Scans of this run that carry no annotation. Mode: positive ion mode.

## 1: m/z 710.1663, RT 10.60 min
Peak m/z	99.0854	115.0803	117.0958	133.0892	157.1261	175.1367	233.1781	388.2458	389.2520	405.2461	409.2709	417.2664	433.2804	438.2892	446.2884	447.2950	453.2964	463.2896	467.3081	475.3094	491.3216	496.3294	504.3301	505.3340	521.3298	533.3528	563.3768	579.3746	621.4183	637.4146	651.4261	679.4644	695.4576	706.8102	707.1439	707.4793
INTENSITY	40	48	100	29	55	89	50	32	57	49	47	45	31	41	48	87	32	55	39	51	30	32	51	69	35	41	66	36	63	52	30	51	55	41	63	31

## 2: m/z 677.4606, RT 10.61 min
Peak m/z	87.0499	99.0847	117.0956	157.1251	175.1364	233.1773	375.2363	380.2459	389.2531	395.2532	402.2604	409.2701	419.2637	424.2731	431.2793	438.2880	447.2953	453.2964	467.3134	477.3022	482.3162	491.3193	496.3291	505.3338	540.3586	563.3782	593.3839	607.4036	621.4174	651.4310	677.4606
INTENSITY	3	3	9	4	5	4	3	6	7	5	5	7	4	5	4	5	7	5	4	4	4	4	4	8	3	6	4	4	6	4	100

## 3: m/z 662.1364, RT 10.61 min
Peak m/z	117.0955	157.1265	175.1362	186.1275	313.2012	351.2282	371.2403	373.2393	375.2371	380.2491	389.2528	402.2607	409.2696	431.2814	433.2785	438.2886	447.2935	460.3032	467.3121	489.3223	491.3202	496.3326	505.3344	518.3452	525.3512	547.3657	549.3614	563.3781	607.4041	621.4205	622.4221
INTENSITY	83	35	55	30	31	28	29	44	50	42	63	51	49	61	73	49	100	66	43	57	66	33	82	38	28	33	60	67	64	80	28

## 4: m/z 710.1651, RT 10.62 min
Peak m/z	99.0849	115.0796	117.0953	133.0895	157.1260	175.1365	186.1263	233.1774	347.2047	380.2473	388.2442	389.2525	405.2458	409.2678	417.2650	438.2882	446.2851	447.2929	460.3015	463.2885	467.3100	475.3076	477.3021	496.3304	504.3277	505.3336	521.3309	533.3503	562.3695	563.3754	579.3715	621.4184	637.4155	679.4587	695.4550	707.1450
INTENSITY	40	34	100	26	44	66	27	40	32	32	29	52	42	35	45	39	48	79	24	42	41	47	27	33	41	66	35	35	26	66	35	61	42	67	50	27

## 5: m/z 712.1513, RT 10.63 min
Peak m/z	99.0847	117.0950	157.1252	175.1361	233.1776	347.2055	359.2242	380.2475	388.2441	389.2527	405.2479	409.2677	417.2645	431.2811	438.2885	446.2869	446.7896	447.2932	463.2872	467.3095	475.3058	475.8076	496.3319	504.3296	504.8297	505.3342	533.3484	533.8485	562.3693	563.3771	579.3704	621.4164	637.4118	679.4601	695.4547	712.1517
INTENSITY	3	6	3	5	3	3	3	4	5	6	4	5	6	3	6	6	4	9	4	5	6	3	4	7	3	7	5	3	4	7	3	6	3	6	5	100

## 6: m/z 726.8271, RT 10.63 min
Peak m/z	99.0849	117.0955	157.1257	175.1364	186.1273	380.2489	381.2377	389.2533	391.2308	409.2675	410.2602	438.2885	438.7925	439.2800	439.7807	447.2930	449.2733	467.3094	468.2979	468.7997	496.3282	497.3208	505.3372	507.3163	526.3433	555.3624	563.3770	584.3853	613.4049	621.4200	622.4214	623.3973	679.4608	681.4404	725.2378	726.8272
INTENSITY	6	8	4	6	4	4	4	7	5	5	8	6	4	9	5	8	5	6	7	4	4	7	7	4	6	4	6	4	4	7	3	4	7	5	3	100

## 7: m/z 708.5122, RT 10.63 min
Peak m/z	99.0843	115.0796	117.0952	157.1260	175.1364	186.1274	233.1780	380.2484	388.2450	389.2504	405.2473	409.2673	417.2643	438.2895	446.2869	446.7872	447.2922	463.2881	467.3112	475.3081	475.8115	496.3298	504.3287	505.3370	521.3282	533.3502	562.3722	563.3760	579.3713	621.4183	637.4120	679.4599	695.4555	706.1410	706.4760	706.8090
INTENSITY	34	38	100	51	71	36	44	49	44	57	47	59	57	58	79	34	92	42	48	59	33	35	71	75	39	41	42	70	37	67	45	61	49	47	61	50

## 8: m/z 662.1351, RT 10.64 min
Peak m/z	117.0952	157.1252	175.1367	186.1284	233.1774	313.2005	331.2093	371.2420	373.2401	375.2375	380.2479	389.2517	402.2621	409.2695	431.2814	433.2776	438.2897	438.7910	447.2933	460.3036	467.3092	489.3204	491.3200	496.3335	505.3344	518.3438	547.3627	549.3615	563.3754	607.4045	621.4180
INTENSITY	67	40	50	28	29	33	35	34	48	51	42	64	50	54	64	80	58	29	100	53	43	52	65	36	83	39	29	64	69	70	80

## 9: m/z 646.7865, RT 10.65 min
Peak m/z	99.0843	117.0945	157.1070	157.1246	175.1349	186.1264	233.1759	313.1986	331.2083	351.2257	371.2402	380.2450	380.7458	389.2498	390.2514	409.2657	409.7675	438.2862	438.7879	447.2903	448.2940	467.3068	467.8079	496.3267	496.8306	503.3170	505.3313	506.3363	525.3488	525.8504	554.3678	563.3729	564.3753	621.4139	622.4178
INTENSITY	17	54	19	19	36	21	21	31	26	21	23	45	17	82	17	56	24	55	29	100	26	55	29	40	22	15	91	24	28	18	17	79	25	87	33

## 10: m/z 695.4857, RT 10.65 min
Peak m/z	99.0847	115.0787	117.0947	157.1251	175.1350	186.1258	233.1755	361.2202	380.2440	389.2485	395.2518	409.2656	419.2591	424.2708	424.7751	438.2878	447.2899	453.2906	467.3091	477.3025	482.3127	496.3273	505.3332	511.3329	535.3419	540.3542	563.3728	593.3813	621.4141	648.1054	648.4369	651.4238	679.4548	692.1302	692.4677	692.7997
INTENSITY	32	34	86	37	82	40	56	33	34	70	47	56	54	65	37	54	89	65	53	55	54	42	100	49	51	39	68	55	72	37	34	60	73	45	55	45

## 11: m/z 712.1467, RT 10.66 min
Peak m/z	99.0844	117.0945	157.1245	175.1346	186.1254	347.2034	359.2215	380.2442	388.2424	389.2492	405.2442	409.2663	417.2643	438.2840	438.7876	446.2841	447.2899	463.2847	467.3087	475.3040	475.8062	496.3269	504.3245	505.3297	521.3262	525.3491	533.3447	533.8469	562.3652	563.3727	579.3683	621.4138	637.4042	679.4532	695.4504	712.1467
INTENSITY	4	5	4	4	3	3	3	4	4	6	5	4	5	5	3	7	7	3	4	6	3	4	6	7	3	3	5	3	5	5	3	6	4	6	4	100

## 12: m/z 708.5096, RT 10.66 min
Peak m/z	99.0848	117.0946	133.0885	157.1253	175.1350	186.1258	233.1752	347.2034	371.2423	380.2443	388.2434	389.2492	405.2450	409.2652	417.2619	438.2857	446.2832	447.2900	463.2847	467.3079	475.3034	496.3290	504.3238	505.3310	521.3254	533.3459	562.3675	563.3735	579.3687	621.4136	637.4091	679.4569	695.4498	706.1334	706.4678	706.8023
INTENSITY	42	97	35	41	84	36	51	40	36	48	57	60	63	60	59	75	82	100	64	47	78	38	64	75	47	52	38	74	54	73	57	95	73	59	74	64

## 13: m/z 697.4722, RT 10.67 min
Peak m/z	99.0842	117.0945	157.1247	175.1356	361.2185	366.2303	371.2386	380.2432	389.2495	395.2505	409.2659	419.2599	424.2697	438.2856	438.7871	447.2893	453.2909	467.3068	467.8064	477.2991	482.3116	482.8133	496.3262	505.3314	511.3344	511.8345	525.3461	535.3417	540.3536	563.3715	593.3832	621.4138	651.4261	679.4549	680.4597	697.4712
INTENSITY	4	7	4	5	5	4	4	5	6	6	6	6	8	7	4	9	9	6	4	6	7	5	6	7	5	4	4	4	5	7	5	7	6	8	4	100

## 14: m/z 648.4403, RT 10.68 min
Peak m/z	117.0948	157.1061	175.1356	186.1267	233.1765	313.1991	331.2097	351.2262	371.2406	380.2463	380.7480	389.2509	390.2539	409.2663	409.7693	438.2875	438.7892	447.2918	448.2954	467.3083	467.8101	496.3290	496.8301	505.3331	506.3357	525.3496	525.8502	554.3701	563.3751	564.3765	621.4157	622.4197	645.4230	645.6755	645.9253	648.4409
INTENSITY	5	2	3	2	2	3	3	3	3	5	2	7	2	6	3	7	3	9	2	6	3	5	2	7	2	3	2	2	7	2	8	3	2	3	2	100

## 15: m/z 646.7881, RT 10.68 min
Peak m/z	99.0849	117.0948	157.1070	157.1250	175.1357	186.1272	233.1770	313.1997	331.2083	351.2256	371.2412	380.2463	380.7475	389.2508	390.2534	409.2669	409.7676	438.2877	438.7900	447.2925	448.2959	467.3085	467.8089	496.3298	496.8310	505.3330	506.3358	525.3500	554.3709	563.3746	564.3785	621.4171	622.4193
INTENSITY	15	54	17	18	38	29	24	30	29	23	24	50	18	78	19	56	25	68	31	100	26	51	29	46	25	94	27	30	27	78	24	93	33

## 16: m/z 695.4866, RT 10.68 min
Peak m/z	99.0849	115.0789	117.0947	157.1246	175.1358	186.1269	233.1769	313.2001	361.2193	366.2328	371.2405	380.2470	389.2509	395.2525	409.2663	419.2595	424.2720	424.7747	438.2875	447.2917	453.2933	467.3090	477.3024	482.3140	496.3294	505.3321	511.3339	535.3425	540.3575	563.3745	569.3760	593.3850	621.4175	651.4265	679.4568	680.4620
INTENSITY	39	37	100	46	93	39	55	33	54	41	38	48	69	55	53	65	69	35	61	92	60	41	71	75	46	78	52	49	51	71	30	57	87	62	84	31

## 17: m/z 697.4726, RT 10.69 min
Peak m/z	99.0845	117.0948	157.1243	175.1356	186.1268	361.2200	380.2459	389.2496	395.2513	409.2663	419.2610	424.2736	424.7741	438.2885	438.7896	447.2910	453.2932	453.7939	467.3098	477.3020	482.3133	482.8136	496.3275	505.3332	511.3347	511.8359	525.3510	535.3453	540.3532	563.3746	593.3857	621.4148	651.4243	679.4568	680.4617	697.4736
INTENSITY	3	7	4	5	3	4	5	6	6	6	6	7	3	6	3	8	7	4	6	5	7	4	5	7	5	3	3	4	4	6	4	7	5	7	3	100

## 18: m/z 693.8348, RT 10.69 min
Peak m/z	87.0486	99.0849	117.0947	157.1248	175.1358	186.1265	233.1768	361.2205	366.2316	380.2474	389.2515	395.2505	409.2670	419.2608	424.2721	438.2887	447.2910	453.2930	453.7934	467.3095	477.3012	482.3134	482.8146	496.3299	505.3351	511.3335	525.3470	535.3433	540.3566	563.3733	569.3759	593.3853	621.4138	651.4241	679.4573	680.4621
INTENSITY	32	42	100	46	74	34	40	57	41	48	76	61	71	86	81	76	91	91	42	55	60	72	32	50	90	60	32	47	49	79	34	66	83	70	91	36

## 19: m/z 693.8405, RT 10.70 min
Peak m/z	99.0853	115.0801	117.0955	157.1263	175.1363	233.1778	351.2276	361.2218	366.2321	380.2483	389.2527	395.2550	409.2708	419.2633	424.2738	438.2911	447.2950	453.2944	453.7999	467.3105	477.3065	482.3168	482.8209	496.3332	505.3376	511.3378	525.3508	535.3463	540.3592	563.3788	569.3795	593.3875	621.4196	651.4308	679.4606	680.4667
INTENSITY	49	39	100	49	72	36	35	53	39	47	81	69	65	68	84	75	96	84	40	58	75	79	36	46	85	66	40	61	47	81	36	62	76	73	77	38

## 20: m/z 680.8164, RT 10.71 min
Peak m/z	117.0955	157.1256	175.1363	186.1270	375.2372	380.2495	389.2539	402.2609	409.2675	431.2813	433.2793	438.2904	447.2915	460.3052	467.3116	489.3194	491.3202	496.3311	505.3356	525.3568	549.3600	563.3794	607.4037	621.4177	665.4468	666.4490	677.4606	677.7123	677.7952	677.9639	678.1302	678.2089	678.4565	678.7040	678.9504	679.1998
INTENSITY	57	28	37	26	23	27	38	29	28	37	28	28	49	27	31	24	39	22	36	22	27	35	30	38	32	22	100	76	69	62	43	42	78	69	53	32

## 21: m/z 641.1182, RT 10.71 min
Peak m/z	87.0496	99.0853	108.0902	115.0793	117.0953	157.1109	157.1258	175.1364	186.1287	233.1784	291.2177	313.2010	331.2118	351.2275	371.2430	380.2494	389.2540	390.2573	409.2696	409.7702	429.2836	438.2893	438.7926	447.2955	448.2982	467.3110	467.8129	496.3318	496.8355	505.3362	506.3398	525.3553	563.3788	564.3841	621.4198	622.4250
INTENSITY	16	22	17	11	64	15	25	44	29	23	12	21	19	20	17	31	73	14	43	20	12	43	15	100	20	49	18	26	13	78	24	20	73	19	70	16

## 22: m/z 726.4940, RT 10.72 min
Peak m/z	99.0855	117.0953	157.1253	175.1378	177.1164	186.1280	233.1764	313.2024	380.2489	381.2381	389.2518	391.2328	409.2700	409.7694	410.2613	438.2946	439.2818	446.2860	447.2983	449.2805	468.2994	496.3307	497.3217	505.3389	526.3442	555.3669	563.3756	565.3597	621.4210	623.3981	679.4621	681.4460	682.4617	726.4944
INTENSITY	4	7	5	6	4	4	4	3	3	3	4	4	4	3	4	5	4	3	8	3	6	4	5	7	5	3	6	3	6	4	6	4	5	100

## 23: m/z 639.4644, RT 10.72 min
Peak m/z	87.0489	99.0859	108.0913	115.0799	117.0953	157.1080	157.1272	175.1373	186.1284	233.1783	255.1618	313.2012	331.2094	351.2303	371.2442	380.2483	389.2528	408.2606	409.2695	409.7753	429.2805	438.2896	438.7924	447.2942	448.3014	467.3126	467.8135	468.3080	496.3322	496.8347	505.3338	506.3376	525.3467	563.3777	621.4221	622.4252
INTENSITY	20	38	21	22	82	19	21	70	36	29	19	39	26	20	21	44	96	17	73	27	19	80	33	100	26	70	26	17	37	26	79	26	28	76	65	27

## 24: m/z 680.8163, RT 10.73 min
Peak m/z	99.0852	117.0954	157.1261	175.1364	233.1771	313.2032	373.2404	375.2377	380.2494	389.2537	402.2631	409.2705	431.2825	433.2794	438.2897	447.2955	460.3050	467.3115	489.3256	491.3218	496.3314	505.3364	518.3474	549.3632	563.3783	607.4035	621.4189	665.4448	677.4578	677.7112	677.7991	677.9594	678.2133	678.4581	678.7009	678.9522
INTENSITY	41	97	43	58	44	39	43	45	63	67	66	64	62	77	53	100	63	50	54	66	43	91	46	44	73	62	80	80	84	96	49	73	53	79	84	55

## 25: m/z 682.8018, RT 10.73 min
Peak m/z	117.0950	157.1267	175.1361	186.1279	233.1787	313.2010	373.2432	375.2392	380.2488	389.2531	402.2645	409.2713	431.2815	433.2796	438.2903	438.7929	447.2960	460.3046	460.8063	467.3139	489.3246	489.8259	491.3213	496.3340	505.3343	518.3441	525.3527	547.3617	549.3621	563.3801	607.4065	621.4192	665.4459	679.4626	680.4669	682.8032
INTENSITY	9	4	6	4	4	4	5	5	6	9	7	7	9	6	9	4	11	9	5	8	7	4	7	6	8	6	4	4	4	7	5	7	7	9	6	100

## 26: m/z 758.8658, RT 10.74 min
Peak m/z	99.0860	117.0958	133.0912	151.0904	157.1261	175.1373	233.1786	380.2480	389.2511	403.2519	409.2699	432.2732	435.2573	438.2890	439.2818	447.2947	461.2928	467.3092	468.3046	490.3140	505.3349	519.3361	548.3555	549.3571	563.3792	577.3753	609.3851	621.4210	667.4288	679.4636	725.4686	737.5006	739.4943	755.1732	755.5112	755.8439
INTENSITY	33	100	35	26	64	78	45	36	33	26	31	28	25	29	27	46	34	27	26	50	49	46	34	32	33	33	27	48	28	45	33	41	26	48	68	68

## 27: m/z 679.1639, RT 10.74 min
Peak m/z	99.0847	115.0797	117.0956	157.1266	175.1370	313.2034	373.2406	375.2380	380.2489	389.2530	402.2616	409.2710	431.2824	433.2796	438.2912	438.7929	447.2962	460.3067	467.3124	489.3229	491.3224	496.3318	505.3353	518.3474	547.3649	549.3660	563.3808	607.4042	621.4207	665.4470	677.4606
INTENSITY	31	31	83	36	63	30	38	51	47	73	66	58	85	66	81	33	83	55	60	63	64	48	70	41	32	46	58	54	64	53	100

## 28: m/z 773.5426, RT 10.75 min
Peak m/z	99.0857	115.0798	117.0955	133.0897	157.1262	173.1016	175.1372	186.1279	233.1777	305.1616	371.2444	389.2541	396.2457	409.2681	421.2448	425.2631	438.2907	447.2957	454.2874	483.3099	490.3145	505.3366	512.3275	541.3496	563.3789	595.3695	621.4197	653.4099	679.4639	711.4532	737.5024	738.5056	769.5015	769.8507	770.1859	770.5131
INTENSITY	53	39	100	50	45	34	97	34	38	30	31	40	37	44	31	44	48	60	37	57	30	63	50	42	42	32	49	31	79	37	58	34	39	52	69	31

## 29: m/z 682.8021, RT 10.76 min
Peak m/z	117.0952	175.1362	373.2401	375.2371	380.2474	389.2529	402.2609	409.2695	431.2814	433.2792	438.2885	438.7921	447.2945	460.3040	460.8055	467.3109	489.3237	489.8247	491.3198	496.3310	496.8333	505.3358	518.3455	525.3536	547.3660	549.3598	563.3762	607.4020	621.4186	665.4443	666.4520	679.4596	680.4681	682.8014
INTENSITY	8	5	5	5	5	7	7	7	7	7	8	3	9	8	4	7	7	4	6	5	3	8	5	4	4	6	6	6	8	7	4	8	5	100

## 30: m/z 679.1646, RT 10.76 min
Peak m/z	99.0856	115.0798	117.0952	157.1259	175.1360	186.1276	233.1769	313.2014	373.2398	375.2366	380.2476	389.2531	402.2619	409.2676	431.2812	431.7827	433.2787	438.2892	447.2942	460.3029	460.8057	467.3102	489.3228	491.3221	496.3315	505.3355	518.3442	547.3649	549.3624	563.3770	607.4050	621.4187	665.4436	677.4567
INTENSITY	41	35	77	34	64	36	47	41	48	56	53	76	62	63	83	42	74	67	100	84	39	71	77	83	57	73	54	38	76	82	59	74	86	72

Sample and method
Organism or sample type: Mus musculus
Acquired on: impact
Sample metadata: time: day 35 post-infection; health: Chagas disease (infected); infection phase: post; material: feces; extract: 50% methanol; latitude and longitude as deposited: 32.84 N, 117.26 W; treatment: Trypanosoma cruzi infection (CL+Luc); method: LC-MS C18 positive ESI, maXis Impact
